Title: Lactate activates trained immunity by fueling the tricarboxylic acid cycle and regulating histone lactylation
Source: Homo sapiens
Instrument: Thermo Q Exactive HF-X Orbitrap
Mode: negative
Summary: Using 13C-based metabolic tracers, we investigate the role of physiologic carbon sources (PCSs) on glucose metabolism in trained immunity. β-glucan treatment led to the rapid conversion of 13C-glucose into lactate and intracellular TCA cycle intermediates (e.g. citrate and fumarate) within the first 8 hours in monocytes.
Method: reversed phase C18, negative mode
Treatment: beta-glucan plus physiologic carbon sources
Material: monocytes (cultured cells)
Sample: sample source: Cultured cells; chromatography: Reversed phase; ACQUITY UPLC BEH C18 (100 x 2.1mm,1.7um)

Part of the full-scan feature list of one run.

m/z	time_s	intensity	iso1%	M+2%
106.912	525	7.9e3	-	-
395.267	525	7.7e3	-	-
648.316	525	7.6e3	-	-
101.934	525	7.6e3	-	-
140.979	525	7.4e3	-	-
165.980	526	1.9e5	7	8
124.008	526	1.5e5	-	-
263.166	526	1.3e5	14	-
168.949	526	1.1e5	-	-
236.106	526	9.3e4	18	-
331.268	526	8.5e4	17	-
145.051	526	7.0e4	-	-
362.273	526	6.8e4	16	-
272.260	526	6.7e4	-	-
421.300	526	5.8e4	23	-
339.255	526	5.6e4	-	-
391.253	526	5.5e4	-	-
119.035	526	5.2e4	-	-
345.284	526	5.1e4	18	-
126.031	526	4.8e4	-	-
381.260	526	4.4e4	-	-
344.262	526	4.4e4	21	-
352.244	526	4.1e4	-	-
142.051	526	4.0e4	-	-
87.009	526	3.9e4	-	-
289.181	526	3.9e4	-	-
115.921	526	3.8e4	-	-
180.986	526	3.7e4	-	-
377.260	526	3.7e4	-	-
116.036	526	3.5e4	-	-
157.012	526	3.0e4	-	-
99.007	526	2.8e4	-	-
356.941	526	1.9e4	-	-
209.067	526	1.9e4	-	-
125.001	526	1.9e4	-	-
123.012	526	1.8e4	-	-
383.258	526	1.7e4	-	-
185.082	526	1.7e4	-	-
130.945	526	1.7e4	-	-
235.122	526	1.7e4	-	-
140.036	526	1.4e4	-	-
354.241	526	1.4e4	-	-
269.132	526	1.4e4	-	-
140.987	526	1.4e4	-	-
147.030	526	1.4e4	-	-
145.087	526	1.4e4	-	-
155.029	526	1.4e4	-	-
122.976	526	1.3e4	-	-
429.227	526	1.3e4	-	-
361.276	526	1.3e4	-	-
76.970	526	1.3e4	-	-
343.266	526	1.2e4	-	-
166.970	526	1.2e4	-	-
73.295	526	1.2e4	-	-
147.067	526	1.2e4	-	-
179.035	526	1.1e4	-	-
133.051	526	1.1e4	-	-
316.267	526	1.1e4	-	-
233.048	526	1.1e4	-	-
157.051	526	9.6e3	-	-
155.002	526	9.4e3	-	-
588.296	526	9.2e3	-	-
142.997	526	8.9e3	-	-
421.263	526	8.9e3	-	-
220.147	526	8.7e3	-	-
122.907	526	8.6e3	-	-
117.056	526	8.6e3	-	-
371.239	526	7.7e3	-	-
163.025	526	7.6e3	-	-
419.284	526	7.5e3	-	-
91.813	526	7.4e3	-	-
271.228	527	1.5e5	17	-
287.166	527	3.0e4	-	-
129.056	527	2.5e4	-	-
72.993	527	1.2e4	-	-
435.279	527	8.8e3	-	-
424.928	527	8.8e3	-	-
315.255	528	1.6e5	18	-
425.220	528	1.0e4	-	-
625.454	528	7.6e3	-	-
384.936	528	7.3e3	-	-
516.274	529	3.8e4	29	-
325.239	529	3.3e4	20	-
604.327	529	1.8e4	36	-
256.229	529	8.3e3	-	-
672.317	529	7.3e3	-	-
556.270	530	1.0e5	27	-
501.301	530	4.9e4	28	-
644.323	530	3.4e4	28	-
385.200	530	3.2e4	-	-
403.211	530	1.9e4	-	-
628.329	530	7.8e4	38	-
608.262	530	1.7e4	-	-
371.200	530	1.6e4	-	-
329.190	530	1.3e4	-	-
696.317	530	1.1e4	-	-
380.191	530	7.7e3	-	-
361.200	531	5.5e4	22	-
625.490	531	3.8e4	38	-
73.305	531	2.1e4	-	-
